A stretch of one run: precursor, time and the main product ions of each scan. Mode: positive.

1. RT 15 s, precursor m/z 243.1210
198.952 999
112.878 703
184.927 576
130.986 559
182.981 525
201.003 517
200.946 500
124.929 483
93.986 474
235.918 474
124.024 466
157.902 449
203.019 440
177.977 432

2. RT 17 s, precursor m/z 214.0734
159.969 999
153.071 785
192.032 785
152.003 771
178.027 757
110.050 742
131.972 728
196.043 728
194.913 699
156.009 628
116.058 614
195.024 599
98.080 585
135.034 585

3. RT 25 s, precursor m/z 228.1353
120.082 999
181.033 666
98.055 644
159.066 621
122.086 577
167.104 566
222.044 544
166.086 533
181.113 533
209.983 522
161.131 455
167.069 455
204.056 455
196.065 444

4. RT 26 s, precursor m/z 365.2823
320.085 999
305.152 884
212.975 852
213.077 852
142.121 835
228.014 835
102.094 819
246.182 803
317.175 803
218.178 787
228.128 787
232.154 770
160.139 753
193.989 737

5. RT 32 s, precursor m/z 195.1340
148.069 999
174.984 941
151.950 903
154.964 903
192.971 903
193.053 864
193.167 864
126.967 826
128.988 807
178.963 749
133.084 653
175.071 615
165.001 384

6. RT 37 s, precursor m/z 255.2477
253.120 999
239.144 781
103.056 704
115.012 704
128.989 692
172.088 666
163.148 653
185.158 653
237.176 602
165.014 563
195.959 551
219.207 551
130.030 525
232.110 525

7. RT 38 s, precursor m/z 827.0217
334.965 999
337.900 818
597.719 763
581.944 726
690.866 708
621.991 690
650.907 690
717.023 690
507.061 654
384.155 599
695.934 599
122.079 581
416.891 581
467.945 545

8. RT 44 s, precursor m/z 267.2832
146.059 999
133.073 695
229.121 554
265.221 554
174.046 543
175.121 532
195.060 478
265.137 445
205.092 434
249.163 423
189.067 402
107.049 380
177.009 369
188.072 337

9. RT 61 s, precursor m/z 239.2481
221.028 999
120.025 685
237.078 561
137.121 523
195.123 514
128.979 504
208.141 476
167.140 447
213.015 447
120.082 438
175.024 438
185.120 428
143.108 409
179.115 390

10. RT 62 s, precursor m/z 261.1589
227.140 999
149.129 793
203.127 793
159.101 777
217.941 729
198.104 713
199.117 682
162.067 666
132.107 650
238.232 618
115.955 587
180.990 539
203.059 523
224.938 507

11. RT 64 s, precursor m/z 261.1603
132.103 999
244.119 484
193.114 454
195.063 454
174.990 434
226.104 434
128.984 424
188.075 404
219.085 393
192.995 373
257.251 363
130.051 333
181.102 333
225.147 323

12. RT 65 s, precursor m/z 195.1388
137.118 999
135.102 757
133.059 742
150.091 742
174.984 742
183.057 726
102.951 696
131.003 681
134.994 681
154.976 636
160.954 469
91.055 303
193.136 212

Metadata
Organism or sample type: Homo sapiens
MS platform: maXis
This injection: clinical group: healthy; method: electrospray ionization (positive), C18 reverse phase, maXis Impact; extract: ethanol-water (1:1); material: skin swab
Study: 3D molecular analysis of skin surface -man -Woman. MS/MS Data
